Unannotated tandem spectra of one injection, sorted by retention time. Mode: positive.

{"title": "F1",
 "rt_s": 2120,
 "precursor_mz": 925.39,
 "masses": [291.334, 837.217, 397.229, 705.338, 335.231, 353.188, 529.311, 441.409, 513.292, 299.269, 881.778, 617.278, 916.347, 623.601, 881.048, 557.430, 643.385, 749.320, 343.153, 573.346, 423.210, 387.275, 366.831, 265.019, 309.271, 425.199, 279.000, 601.550, 574.394, 619.283, 420.429, 468.941, 744.332, 887.526, 467.372, 325.377],
 "heights": [100, 93, 49, 48, 41, 36, 30, 28, 27, 24, 22, 22, 21, 21, 20, 20, 19, 19, 18, 18, 17, 16, 14, 14, 14, 13, 12, 12, 11, 11, 11, 10, 10, 9, 8, 8]}

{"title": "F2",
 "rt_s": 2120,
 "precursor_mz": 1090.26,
 "masses": [875.214, 987.916, 988.831, 986.946, 876.068, 997.079, 889.427, 967.269, 996.423, 631.497, 968.209, 990.934, 997.793, 1071.959, 1070.587, 990.122, 1010.430, 775.586, 632.571, 890.290, 876.791, 970.115, 1011.292, 1073.232, 1071.340, 998.989, 653.625, 773.650, 633.519, 980.940, 878.022, 612.000, 978.277, 839.583, 1081.013, 909.505],
 "heights": [100, 41, 31, 27, 25, 23, 22, 20, 20, 16, 15, 15, 14, 12, 11, 10, 10, 10, 10, 8, 8, 8, 8, 7, 7, 7, 6, 6, 5, 5, 5, 4, 4, 4, 4, 4]}

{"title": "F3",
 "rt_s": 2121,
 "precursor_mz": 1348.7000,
 "masses": [1314.165, 1316.508, 1311.077, 1330.284, 1322.640, 1312.733, 1277.210, 1209.089, 1285.645, 1288.583, 1221.136, 1299.497, 1168.410, 1284.099, 1318.691, 1278.831, 1179.660, 1261.938, 1309.215, 1133.430, 1119.535, 1326.486, 1317.600, 1049.159, 1098.488, 1271.490, 1267.433, 1305.601, 1281.456, 1134.487, 1304.202, 1071.333, 1110.357, 1308.607, 1256.522, 1327.888],
 "heights": [100, 95, 82, 76, 67, 50, 50, 50, 48, 43, 40, 39, 38, 37, 36, 35, 34, 33, 32, 32, 31, 30, 30, 30, 29, 29, 29, 28, 28, 27, 25, 25, 24, 23, 23, 23]}

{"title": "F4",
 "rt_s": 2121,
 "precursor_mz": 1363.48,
 "masses": [1334.726, 1345.404, 1285.951, 1344.557, 1329.882, 1297.758, 1340.052, 1327.767, 1339.192, 1194.671, 1304.473, 1333.504, 1312.174, 1346.242, 1328.848, 568.857, 1131.656, 1342.449, 1158.725, 1338.455, 1324.918, 1123.956, 1166.377, 1308.364, 1098.544, 1315.692, 1326.106, 1180.188, 1331.694, 1321.016, 1190.829, 1222.327, 1263.643, 1267.971, 1199.785, 746.387],
 "heights": [100, 36, 25, 23, 22, 22, 21, 20, 18, 16, 14, 13, 12, 12, 12, 12, 12, 12, 11, 11, 11, 11, 11, 11, 10, 10, 10, 10, 9, 9, 9, 9, 9, 9, 9, 9]}

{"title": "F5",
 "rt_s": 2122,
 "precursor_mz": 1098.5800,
 "masses": [883.320, 882.518, 1079.122, 1080.019, 995.634, 975.519, 1024.300, 1065.338, 1080.802, 1061.778, 1046.955, 885.899, 1081.887, 691.204, 974.682, 978.430, 1006.917, 996.621, 669.034, 1052.417, 1075.996, 889.086, 949.836, 902.855, 905.046, 1077.533, 1001.766, 1005.665, 984.695, 983.681, 1049.305, 912.689, 1055.898, 1051.059, 977.390, 815.330],
 "heights": [100, 51, 48, 44, 41, 35, 34, 28, 27, 25, 24, 24, 23, 23, 22, 19, 19, 19, 19, 18, 18, 17, 17, 16, 16, 15, 15, 15, 14, 14, 14, 13, 13, 13, 13, 12]}

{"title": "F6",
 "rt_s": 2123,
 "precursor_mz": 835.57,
 "masses": [536.417, 663.559, 537.473, 664.643, 511.494, 272.084, 681.568, 618.491],
 "heights": [100, 36, 27, 14, 4, 3, 3, 3]}

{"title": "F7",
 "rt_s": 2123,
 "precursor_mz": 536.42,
 "masses": [272.132, 380.270, 198.071, 273.138, 476.403, 508.285, 254.094, 381.324, 462.305, 170.018, 265.213, 398.373, 463.493, 477.495],
 "heights": [100, 35, 19, 8, 8, 6, 6, 6, 6, 4, 4, 4, 3, 3]}

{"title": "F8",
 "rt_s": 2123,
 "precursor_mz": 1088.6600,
 "masses": [875.229, 986.895, 987.650, 988.524, 997.357, 967.352, 996.405, 889.317, 876.100, 986.079, 995.479, 1010.260, 1086.807, 895.899, 1070.555, 1011.224, 1069.716, 1002.188, 1001.268, 1071.541, 909.624, 892.332, 985.139, 989.557, 890.175, 893.446, 1052.386, 1012.232, 613.589, 1068.773, 1078.030, 847.308, 1051.723, 1061.623, 981.836, 1080.768],
 "heights": [100, 42, 38, 29, 27, 24, 24, 19, 17, 15, 15, 15, 9, 9, 7, 6, 6, 5, 5, 4, 4, 4, 4, 4, 4, 4, 4, 4, 3, 3, 3, 3, 3, 3, 3, 3]}

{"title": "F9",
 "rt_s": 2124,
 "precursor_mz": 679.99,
 "masses": [662.298, 661.354, 623.661, 660.474, 633.329, 643.375, 620.517, 599.297, 644.188, 621.554, 663.271, 647.301, 619.603, 622.418, 594.983, 542.687, 618.980, 618.013, 516.481, 593.738, 458.786, 634.379, 610.510, 265.194, 607.490, 506.556, 490.691, 437.261, 669.530, 562.429, 565.964, 509.569, 477.121, 600.588, 637.389, 468.378],
 "heights": [100, 89, 36, 35, 30, 30, 24, 24, 23, 22, 21, 21, 21, 20, 19, 17, 15, 15, 14, 13, 13, 13, 13, 12, 12, 12, 12, 11, 11, 11, 11, 11, 11, 10, 10, 10]}

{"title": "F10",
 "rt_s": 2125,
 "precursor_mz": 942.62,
 "masses": [925.425, 926.442, 291.286, 335.206, 353.181, 485.217, 397.090, 441.045, 881.362, 924.050, 799.339, 529.266, 617.372, 309.125, 299.243, 793.356, 343.353, 378.937, 573.172, 279.121, 317.285, 423.128, 837.202],
 "heights": [100, 36, 14, 8, 5, 5, 4, 4, 3, 3, 3, 3, 3, 3, 3, 3, 3, 2, 2, 2, 2, 2, 2]}

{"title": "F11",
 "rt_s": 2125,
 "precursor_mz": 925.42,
 "masses": [291.298, 529.516, 910.482, 617.465, 579.516, 309.236, 335.245, 749.387, 837.504, 669.635, 645.424, 793.444, 353.191, 866.806, 299.174, 463.373, 851.695, 441.344, 605.458, 506.406, 557.385, 573.234, 819.420, 729.372, 443.133, 534.869, 798.701, 881.320, 297.338, 887.541, 265.024, 871.676, 665.545, 277.285, 343.376, 787.798],
 "heights": [100, 87, 65, 60, 56, 52, 40, 38, 36, 33, 31, 31, 30, 30, 29, 29, 28, 26, 26, 25, 21, 21, 18, 18, 17, 17, 16, 16, 16, 15, 14, 14, 14, 13, 13, 13]}

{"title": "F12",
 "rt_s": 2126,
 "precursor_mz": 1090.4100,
 "masses": [875.341, 876.201, 987.936, 889.325, 987.041, 997.252, 967.764, 967.083, 988.815, 996.371, 990.842, 631.526, 775.526, 1073.080, 632.575, 1071.652, 878.520, 633.525, 998.484, 1007.569, 968.751, 978.813, 969.821, 1010.651, 980.655, 896.012, 890.338, 1079.489, 1011.538, 898.666, 989.956, 1053.435, 982.470, 683.545, 981.552, 653.568],
 "heights": [100, 36, 33, 30, 24, 24, 24, 21, 20, 16, 10, 10, 10, 9, 8, 8, 7, 6, 6, 5, 5, 5, 5, 5, 5, 5, 5, 5, 4, 4, 4, 4, 4, 4, 4, 3]}

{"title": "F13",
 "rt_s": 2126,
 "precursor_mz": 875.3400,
 "masses": [773.664, 774.664, 783.630, 797.923, 846.662, 613.573, 585.510],
 "heights": [100, 15, 10, 9, 7, 3, 2]}

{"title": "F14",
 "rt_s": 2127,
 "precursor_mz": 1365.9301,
 "masses": [1318.561, 1317.122, 1315.229, 1334.686, 1316.047, 1277.747, 1346.537, 1348.154, 1328.484, 1307.054, 1299.981, 1300.775, 1305.706, 1333.411, 1336.873, 1222.746, 1331.585, 1329.441, 1240.116, 1258.357, 1250.988, 1322.914, 1275.506, 1232.369, 998.553, 1181.455, 1343.177, 1206.094, 1173.235, 1284.475, 1309.681, 1338.174, 1290.986, 487.106, 1332.555, 1347.460],
 "heights": [100, 59, 48, 47, 45, 41, 40, 40, 39, 33, 31, 30, 29, 27, 26, 25, 25, 21, 21, 20, 20, 20, 19, 19, 18, 18, 17, 17, 17, 16, 16, 16, 16, 15, 15, 15]}

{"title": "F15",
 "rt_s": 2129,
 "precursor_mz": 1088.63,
 "masses": [875.036, 875.793, 987.480, 986.486, 995.828, 988.330, 967.064, 996.876, 889.355, 1068.649, 1086.818, 997.888, 1010.033, 967.778, 895.306, 890.165, 1003.181, 1070.501, 1071.465, 892.412, 1072.371, 909.545, 1051.679, 958.091, 981.831, 1001.547, 1069.581, 809.314, 1053.899, 980.880, 1006.057, 860.497, 1066.090, 1056.434, 773.797, 918.571],
 "heights": [100, 88, 74, 39, 29, 28, 23, 22, 21, 16, 15, 14, 14, 13, 11, 9, 8, 8, 8, 8, 7, 7, 6, 6, 5, 5, 5, 4, 4, 4, 4, 4, 4, 4, 4, 4]}

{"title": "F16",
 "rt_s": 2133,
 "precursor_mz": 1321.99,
 "masses": [1321.993, 1189.970, 1090.060, 989.980, 1078.057, 1190.966, 978.054, 878.035, 1091.033, 1079.198, 767.089, 967.363, 777.982, 766.134, 1169.980, 654.814, 866.119, 858.069, 976.052, 969.749, 958.446, 956.281, 1076.172, 662.067],
 "heights": [100, 51, 25, 14, 13, 12, 9, 8, 7, 3, 3, 3, 2, 2, 2, 2, 1, 1, 1, 1, 1, 1, 1, 1]}

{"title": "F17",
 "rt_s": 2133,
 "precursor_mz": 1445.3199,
 "masses": [1404.701, 1409.667, 1414.521, 1416.633, 1427.028, 1425.802, 1402.021, 1351.076, 1406.116, 1221.446, 1408.153, 1443.380, 1362.472, 949.294, 1312.521, 1421.641, 1329.309, 1367.773, 1400.688, 1396.087, 1223.094, 1427.886, 1347.322, 1390.531, 1241.906, 1323.052, 1395.229, 1310.115, 1420.938, 1341.590, 1297.938, 1171.040, 1407.192, 1408.816, 1370.548, 624.409],
 "heights": [100, 89, 65, 63, 60, 48, 45, 39, 32, 30, 26, 26, 24, 23, 21, 20, 20, 19, 19, 19, 19, 17, 16, 15, 15, 15, 14, 14, 14, 14, 13, 12, 12, 12, 11, 11]}

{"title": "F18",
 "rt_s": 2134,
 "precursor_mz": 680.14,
 "masses": [661.490, 662.442, 623.034, 660.792, 542.709, 663.488, 624.639, 633.689, 591.395, 643.094, 599.587, 649.146, 562.794, 635.926, 604.911, 621.726, 543.700, 640.722, 634.543, 592.656, 610.801, 539.177, 512.243, 607.580, 565.044, 612.915, 397.882, 619.217, 671.227, 652.485, 572.372, 547.657, 295.247, 507.591, 593.532, 534.858],
 "heights": [100, 57, 38, 30, 24, 22, 20, 16, 15, 14, 13, 12, 12, 11, 10, 10, 9, 9, 8, 8, 8, 8, 8, 8, 8, 7, 7, 7, 7, 7, 7, 6, 6, 6, 6, 6]}

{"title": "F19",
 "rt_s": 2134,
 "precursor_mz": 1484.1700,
 "masses": [1370.480, 1452.975, 1456.789, 1464.039, 1443.042, 1449.050, 1455.398, 1425.004, 1428.850, 1453.860, 1446.374, 1439.356, 1460.906, 1369.346, 1377.907, 1408.235, 1240.599, 1133.014, 1284.368, 1398.585, 1255.720, 1376.813, 1354.515, 1441.112, 1465.839, 1433.701, 1337.576, 1373.295, 1104.323, 1249.995, 1169.654, 1383.000, 1389.505, 1414.698, 1362.740, 1304.428],
 "heights": [100, 31, 19, 13, 11, 10, 10, 9, 9, 8, 8, 7, 7, 7, 6, 6, 6, 5, 4, 4, 4, 4, 4, 3, 3, 3, 3, 3, 3, 3, 3, 3, 3, 3, 3, 3]}

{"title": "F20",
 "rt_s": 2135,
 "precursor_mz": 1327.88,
 "masses": [1303.346, 1295.504, 1299.930, 1299.108, 1290.258, 1308.408, 1237.486, 1307.640, 1266.675, 1292.586, 1199.880, 1288.344, 1280.920, 1305.631, 1045.137, 1259.393, 1301.023, 1273.116, 1269.327, 1192.299, 1294.261, 1309.379, 1009.022, 1255.156, 1320.337, 1311.162, 1310.496, 1252.823, 1043.016, 1028.351, 1191.397, 796.182, 1110.703, 1160.933, 776.191, 1099.599],
 "heights": [100, 56, 40, 25, 23, 18, 17, 17, 16, 16, 16, 14, 14, 14, 12, 11, 11, 11, 10, 10, 10, 9, 9, 9, 9, 9, 8, 8, 8, 7, 7, 7, 7, 7, 7, 7]}

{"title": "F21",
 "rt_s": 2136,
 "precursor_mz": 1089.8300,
 "masses": [875.372, 876.171, 967.343, 988.403, 987.435, 996.985, 889.346, 986.482, 1070.508, 995.934, 1071.506, 1087.996, 631.348, 968.473, 997.936, 977.598, 990.025, 981.306, 890.141, 980.394, 796.877, 1079.358, 1072.739, 1002.433, 1045.799, 976.176, 877.315, 1010.522, 1080.572, 1054.426, 1028.364, 919.003, 810.050, 1025.493, 1053.674, 1008.431],
 "heights": [100, 35, 34, 22, 20, 17, 14, 13, 9, 7, 7, 7, 6, 6, 5, 5, 5, 4, 4, 4, 4, 4, 3, 3, 3, 3, 3, 3, 3, 3, 3, 3, 2, 2, 2, 2]}

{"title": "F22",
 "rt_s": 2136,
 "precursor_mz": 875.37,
 "masses": [773.694, 797.211, 783.544, 774.730, 858.128, 794.676, 846.084, 669.736, 784.438, 682.061, 775.708, 680.495, 770.668],
 "heights": [100, 37, 20, 13, 11, 9, 6, 6, 5, 4, 4, 4, 3]}

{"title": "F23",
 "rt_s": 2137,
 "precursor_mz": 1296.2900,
 "masses": [1245.604, 1243.506, 1277.610, 1267.533, 1252.771, 1165.345, 1263.602, 1265.238, 1196.273, 1197.554, 1246.594, 1019.743, 1262.862, 1017.297, 1234.229, 1276.438, 1258.525, 1273.578, 1125.806, 1206.354, 1188.170, 1261.994, 1202.895, 1240.891, 781.280, 1225.877, 884.965, 1257.488, 1109.979, 1219.525, 953.774, 1241.954, 1221.242, 1228.658, 1259.507, 1008.284],
 "heights": [100, 85, 80, 78, 73, 66, 61, 53, 51, 50, 49, 46, 45, 44, 43, 40, 37, 37, 36, 36, 35, 34, 32, 32, 31, 31, 30, 30, 30, 29, 29, 29, 28, 28, 27, 25]}

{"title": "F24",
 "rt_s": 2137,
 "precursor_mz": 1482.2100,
 "masses": [1427.332, 1456.072, 1449.651, 1462.735, 1461.529, 1207.622, 1401.536, 1284.373, 1323.271, 1386.273, 1382.082, 1211.804, 1261.003, 1250.516, 1402.868, 1130.819, 1023.175, 1271.626, 1227.798, 1428.917, 1464.102, 1420.514, 1464.996, 1458.970, 1383.126, 1457.636, 996.303, 1226.856, 1374.259, 1359.909, 882.352, 1297.070, 1292.299, 693.491, 538.390, 1309.309],
 "heights": [100, 57, 43, 41, 34, 33, 32, 31, 29, 28, 27, 26, 25, 24, 23, 23, 22, 21, 21, 21, 20, 19, 19, 18, 18, 18, 17, 17, 17, 17, 17, 16, 16, 16, 16, 15]}

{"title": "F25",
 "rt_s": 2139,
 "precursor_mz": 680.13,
 "masses": [661.548, 662.438, 660.740, 663.368, 622.907, 621.458, 634.007, 643.056, 544.849, 619.617, 635.039, 644.193, 542.869, 620.580, 599.415, 593.726, 632.946, 671.365, 624.708, 567.457, 594.641, 458.861, 580.459, 605.411, 453.522, 624.085, 598.127, 611.778, 524.700, 618.760, 468.766, 670.445, 653.534, 616.126, 664.277, 563.899],
 "heights": [100, 70, 67, 52, 48, 42, 40, 31, 31, 31, 29, 28, 27, 27, 25, 22, 21, 21, 20, 18, 18, 17, 17, 17, 16, 15, 15, 15, 14, 13, 13, 13, 12, 12, 12, 12]}

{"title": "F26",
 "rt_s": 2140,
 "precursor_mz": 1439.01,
 "masses": [1355.012, 1414.598, 1387.520, 1402.201, 1421.316, 1407.307, 1389.618, 1349.806, 1419.237, 1388.358, 1308.816, 1065.255, 1238.215, 1336.522, 1400.582, 1412.079, 1408.839, 1393.897, 1379.369, 1409.840, 777.822, 1340.399, 1201.541, 1373.001, 1393.134, 1275.829, 1376.767, 1420.037, 1324.538, 1410.701, 1001.371, 1056.027, 1359.207, 1143.394, 1195.579, 1164.810],
 "heights": [100, 47, 45, 45, 42, 37, 31, 31, 25, 25, 24, 24, 23, 22, 22, 19, 19, 18, 17, 16, 16, 14, 13, 13, 13, 12, 12, 12, 12, 11, 11, 11, 11, 11, 10, 10]}

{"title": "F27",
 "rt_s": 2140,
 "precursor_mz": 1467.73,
 "masses": [1441.197, 1403.445, 1402.705, 1421.455, 1428.619, 1405.383, 1422.220, 1449.152, 1404.516, 1296.784, 1397.774, 1434.306, 1380.991, 1400.521, 1426.075, 1447.409, 1345.531, 1450.831, 1444.314, 1448.197, 1376.795, 1395.515, 1449.918, 1451.846, 1371.679, 1369.365, 1466.226, 1116.824, 1426.780, 1391.280, 1288.535, 1430.905, 1396.291, 789.648, 1325.708, 647.501],
 "heights": [100, 81, 67, 60, 43, 36, 32, 30, 26, 23, 21, 19, 19, 17, 16, 13, 13, 13, 13, 11, 11, 11, 10, 9, 9, 9, 9, 8, 8, 7, 7, 7, 7, 6, 6, 6]}

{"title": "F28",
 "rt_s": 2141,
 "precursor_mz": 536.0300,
 "masses": [518.891, 281.036, 503.009, 298.840, 414.990, 296.888],
 "heights": [100, 75, 51, 7, 2, 2]}

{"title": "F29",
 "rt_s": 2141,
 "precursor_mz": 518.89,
 "masses": [281.075, 503.015, 298.843, 415.146, 341.144, 221.151],
 "heights": [100, 54, 11, 3, 2, 2]}

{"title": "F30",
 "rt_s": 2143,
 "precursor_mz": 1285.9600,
 "masses": [1253.568, 1258.585, 1256.533, 1267.697, 1268.644, 1220.766, 1207.346, 1163.731, 1265.117, 1234.717, 1219.363, 1218.219, 1206.098, 1162.210, 1067.776, 1252.856, 1266.296, 1162.843, 919.587, 978.844, 1240.560, 685.290, 1176.243, 960.895, 1152.069, 1239.154, 645.339, 1191.587, 928.294, 1181.828, 1164.617, 817.602, 977.844, 1254.904, 1051.548, 1249.140],
 "heights": [100, 79, 76, 75, 59, 56, 50, 45, 45, 33, 32, 31, 30, 30, 29, 29, 28, 23, 22, 22, 21, 20, 19, 19, 19, 17, 17, 16, 16, 16, 16, 15, 15, 15, 15, 15]}

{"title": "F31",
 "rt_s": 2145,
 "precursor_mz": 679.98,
 "masses": [661.547, 660.783, 643.092, 662.435, 624.364, 623.469, 542.807, 648.900, 670.193, 634.533, 663.461, 632.810, 619.420, 592.955, 606.656, 610.815, 621.627, 644.724, 622.726, 620.666, 633.527, 440.503, 593.654, 560.653, 594.852, 635.694, 449.549, 618.582, 647.300, 543.977, 484.819, 637.122, 469.234, 589.056, 559.519, 678.376],
 "heights": [100, 98, 43, 40, 40, 28, 27, 25, 24, 19, 18, 18, 17, 17, 17, 17, 15, 15, 15, 15, 14, 13, 12, 12, 12, 11, 11, 11, 11, 11, 10, 10, 10, 10, 9, 9]}

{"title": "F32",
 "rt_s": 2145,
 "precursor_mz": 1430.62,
 "masses": [1410.797, 1379.458, 1391.008, 1412.404, 1372.540, 1341.678, 1401.620, 1337.672, 825.835, 1288.936, 1142.710, 1343.978, 1411.624, 1289.648, 1420.753, 1365.552, 1247.903, 1355.693, 1387.578, 1305.612, 1072.601, 1345.585, 1369.175, 1284.267, 1298.822, 1309.966, 1420.016, 1203.967, 1395.437, 1340.220, 1140.115, 1370.951, 841.764, 1186.365, 1281.519, 1399.290],
 "heights": [100, 72, 62, 61, 60, 57, 56, 50, 47, 46, 42, 41, 40, 38, 37, 35, 34, 33, 31, 31, 31, 30, 29, 28, 27, 26, 26, 25, 25, 24, 24, 23, 23, 22, 22, 22]}

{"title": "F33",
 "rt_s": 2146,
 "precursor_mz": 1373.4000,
 "masses": [1326.651, 1317.049, 1339.395, 1343.974, 1275.775, 1327.663, 1328.775, 1266.238, 1281.451, 1053.514, 1351.911, 1353.670, 1337.270, 1354.395, 1191.001, 1323.259, 1322.186, 1311.654, 1336.424, 1192.814, 1335.178, 1251.935, 1293.087, 1278.749, 1171.281, 1189.025, 701.862, 1304.554, 1246.698, 1343.089, 1264.002, 1092.179, 1282.587, 1294.150, 1319.502, 1320.389],
 "heights": [100, 91, 88, 84, 82, 82, 82, 80, 79, 78, 77, 75, 74, 73, 68, 60, 58, 55, 54, 53, 51, 50, 50, 50, 45, 45, 45, 44, 44, 43, 42, 41, 41, 39, 39, 37]}

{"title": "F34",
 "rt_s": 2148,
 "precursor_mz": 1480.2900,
 "masses": [1384.359, 1453.122, 1394.722, 1460.484, 1452.498, 1413.564, 1449.739, 1425.340, 1441.231, 1345.217, 1360.170, 1447.832, 1431.286, 1263.187, 1434.723, 1225.610, 1030.749, 1446.112, 1459.834, 1404.771, 1407.536, 1387.141, 542.967, 1478.530, 1367.932, 1250.274, 1119.590, 1343.291, 1419.962, 1260.043, 1454.420, 1382.095, 1463.940, 1321.880, 1350.861, 1418.911],
 "heights": [100, 77, 61, 53, 48, 46, 45, 36, 34, 32, 31, 31, 26, 26, 23, 22, 19, 19, 18, 16, 14, 14, 13, 13, 13, 12, 12, 12, 11, 11, 11, 11, 11, 11, 11, 11]}

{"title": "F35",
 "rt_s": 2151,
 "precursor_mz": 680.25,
 "masses": [661.346, 662.290, 663.509, 621.087, 542.802, 644.065, 623.061, 634.996, 611.693, 610.676, 541.176, 633.336, 660.532, 636.867, 593.512, 543.737, 619.510, 551.139, 634.083, 606.536, 596.055, 624.681, 484.936, 650.303, 577.789, 644.786, 494.057, 630.930, 603.184, 553.676, 642.943, 618.820, 579.371, 642.109, 621.839, 657.247],
 "heights": [100, 60, 58, 47, 24, 21, 20, 17, 17, 16, 16, 16, 15, 14, 13, 13, 13, 11, 11, 10, 10, 10, 10, 10, 9, 9, 9, 9, 9, 9, 8, 8, 8, 8, 8, 8]}

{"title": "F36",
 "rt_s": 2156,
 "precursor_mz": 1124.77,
 "masses": [1123.100, 1106.265, 1105.550, 1095.443, 1094.570, 1107.537, 1100.522, 990.821, 1092.291, 1063.320, 1013.188, 1067.441, 1093.516, 1088.588, 644.503, 1096.308, 1087.392, 1055.193, 1089.639, 1032.746, 942.308, 1114.346, 717.349, 1077.075, 980.017, 1060.229, 945.260, 915.987, 978.563, 1104.621, 746.362, 1065.683, 950.967, 959.752, 906.818, 888.240],
 "heights": [100, 60, 58, 53, 27, 23, 21, 19, 17, 17, 16, 16, 16, 16, 16, 15, 15, 14, 13, 12, 11, 11, 11, 10, 10, 10, 9, 9, 9, 9, 9, 9, 9, 9, 8, 8]}

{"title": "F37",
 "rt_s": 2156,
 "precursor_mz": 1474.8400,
 "masses": [1288.998, 1394.113, 1441.271, 1349.624, 1456.205, 1432.395, 1420.693, 1002.901, 1411.587, 1448.748, 1369.326, 1367.963, 1442.473, 1423.670, 1263.037, 1446.636, 1454.970, 1238.634, 1319.069, 1317.269, 1427.068, 1459.240, 1352.961, 1416.455, 1141.327, 1130.726, 1219.630, 985.896, 1338.527, 1380.843, 1419.217, 1436.943, 947.472, 1087.704, 1415.138, 1323.895],
 "heights": [100, 88, 81, 65, 57, 48, 38, 37, 34, 33, 32, 31, 29, 28, 28, 25, 25, 23, 22, 22, 21, 21, 20, 20, 19, 18, 18, 17, 17, 16, 16, 15, 15, 14, 13, 13]}

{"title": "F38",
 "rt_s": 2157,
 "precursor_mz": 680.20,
 "masses": [663.383, 662.532, 661.477, 634.956, 542.807, 620.387, 632.647, 610.750, 621.286, 642.622, 660.581, 544.697, 650.775, 612.739, 657.073, 633.776, 619.708, 636.233, 485.283, 622.525, 623.540, 591.548, 624.388, 593.571, 607.295, 605.396, 618.999, 552.705, 426.756, 643.782, 559.124, 652.575, 604.360, 644.529, 646.621, 577.316],
 "heights": [100, 70, 57, 28, 23, 21, 19, 18, 18, 17, 15, 15, 15, 14, 14, 13, 12, 11, 11, 11, 10, 9, 9, 9, 9, 9, 8, 8, 8, 8, 6, 6, 6, 6, 6, 6]}

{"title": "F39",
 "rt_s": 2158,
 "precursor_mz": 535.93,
 "masses": [518.914, 281.108, 502.986, 298.755, 519.891, 415.154, 526.718, 341.041],
 "heights": [100, 76, 45, 8, 3, 3, 2, 2]}

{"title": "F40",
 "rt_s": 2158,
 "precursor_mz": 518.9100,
 "masses": [281.022, 503.009, 298.760, 221.069, 415.002],
 "heights": [100, 56, 11, 4, 3]}

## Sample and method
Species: Prochlorococcus marinus
Instrument: LTQ XL
Preparation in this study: Total lipid extract of culture; LTQ XL mass spectrometry, positive ion mode.
Run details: extract: total lipid extract; strain: MIT 9215; material: culture cells; method: LTQ XL, positive mode
Title: Prochlorococcus marinus str. MIT 9215 TLE positive mode
